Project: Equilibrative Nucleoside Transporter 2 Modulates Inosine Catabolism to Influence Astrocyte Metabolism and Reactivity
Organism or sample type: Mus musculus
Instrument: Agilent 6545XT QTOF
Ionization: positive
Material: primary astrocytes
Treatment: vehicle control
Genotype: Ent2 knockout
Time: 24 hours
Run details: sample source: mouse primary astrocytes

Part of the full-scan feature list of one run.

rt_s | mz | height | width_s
76 | 120.081 | 1.7e3 | 5
76 | 97.065 | 1.7e3 | 17
76 | 372.140 | 1.6e3 | 3
76 | 192.160 | 1.4e4 | 5
76 | 198.149 | 2.4e3 | 3
76 | 70.029 | 2.2e3 | 5
76 | 100.076 | 2.0e3 | 5
76 | 101.071 | 2.0e3 | 3
76 | 77.038 | 1.9e3 | 4
76 | 170.117 | 1.8e3 | 5
77 | 138.091 | 4.9e4 | 2
77 | 119.086 | 2.8e3 | 3
77 | 96.069 | 1.7e3 | 4
77 | 283.175 | 8.4e4 | 2
77 | 388.254 | 6.0e4 | 2
77 | 344.228 | 5.8e4 | 2
77 | 230.248 | 4.9e4 | 1
77 | 432.280 | 4.7e4 | 1
77 | 476.306 | 3.0e4 | 2
77 | 327.201 | 3.0e4 | 2
77 | 520.332 | 2.3e4 | 2
77 | 564.358 | 1.5e4 | 2
77 | 111.091 | 1.4e4 | 2
77 | 608.384 | 8.7e3 | 2
77 | 371.227 | 7.8e3 | 2
77 | 97.076 | 7.8e3 | 3
77 | 202.217 | 7.8e3 | 2
77 | 367.132 | 7.0e3 | 2
77 | 652.410 | 6.0e3 | 1
77 | 258.278 | 4.1e3 | 2
77 | 213.032 | 3.5e3 | 1
77 | 696.436 | 3.0e3 | 2
77 | 244.263 | 2.7e3 | 1
77 | 290.269 | 2.7e3 | 2
77 | 560.326 | 2.7e3 | 2
77 | 139.123 | 2.6e3 | 3
77 | 604.352 | 2.4e3 | 2
77 | 228.116 | 2.4e3 | 4
77 | 130.086 | 2.3e3 | 2
77 | 196.169 | 2.1e3 | 2
77 | 415.254 | 2.1e3 | 2
77 | 297.101 | 2.0e3 | 2
77 | 516.300 | 2.0e3 | 2
77 | 247.020 | 1.9e3 | 2
77 | 277.104 | 1.8e3 | 2
77 | 692.404 | 1.8e3 | 2
77 | 220.170 | 1.6e3 | 2
78 | 312.978 | 9.7e5 | 2
78 | 344.020 | 3.7e5 | 2
78 | 239.149 | 1.5e5 | 2
78 | 195.123 | 1.1e5 | 2
78 | 346.034 | 1.1e5 | 2
78 | 125.071 | 9.9e4 | 2
78 | 366.002 | 9.7e4 | 2
78 | 89.060 | 4.8e4 | 2
78 | 217.104 | 4.5e4 | 2
78 | 123.055 | 4.0e4 | 2
78 | 257.971 | 3.7e4 | 2
78 | 157.097 | 3.6e4 | 2
78 | 368.016 | 3.3e4 | 2
78 | 133.086 | 2.6e4 | 2
78 | 187.053 | 2.0e4 | 2
78 | 300.201 | 2.0e4 | 2
78 | 261.130 | 2.0e4 | 2
78 | 83.060 | 1.4e4 | 2
78 | 151.096 | 1.2e4 | 2
78 | 202.180 | 8.6e3 | 2
78 | 305.157 | 7.9e3 | 2
78 | 316.988 | 7.6e3 | 2
78 | 177.112 | 7.1e3 | 2
78 | 404.087 | 6.6e3 | 2
78 | 286.997 | 6.6e3 | 2
78 | 227.176 | 6.2e3 | 2
78 | 461.134 | 6.2e3 | 2
78 | 80.050 | 5.3e3 | 2
78 | 381.974 | 5.3e3 | 2
78 | 112.051 | 4.8e3 | 2
78 | 400.342 | 4.5e3 | 2
78 | 143.082 | 4.2e3 | 3
78 | 312.047 | 3.9e3 | 2
78 | 99.055 | 3.6e3 | 2
78 | 59.061 | 3.4e3 | 3
78 | 349.182 | 3.0e3 | 2
78 | 459.118 | 3.0e3 | 2
78 | 115.056 | 2.9e3 | 2
78 | 140.071 | 2.9e3 | 2
78 | 502.292 | 2.8e3 | 2
78 | 383.988 | 2.7e3 | 2
78 | 648.378 | 2.3e3 | 2
78 | 147.988 | 2.3e3 | 2
78 | 283.950 | 2.0e3 | 3
78 | 110.071 | 2.0e3 | 7
78 | 226.928 | 2.0e3 | 2
78 | 159.082 | 1.9e3 | 2
78 | 289.013 | 1.9e3 | 2
78 | 82.029 | 1.8e3 | 2
78 | 171.149 | 1.7e3 | 2
78 | 115.087 | 1.6e3 | 2
78 | 298.098 | 3.4e5 | 2
78 | 136.062 | 7.1e4 | 2
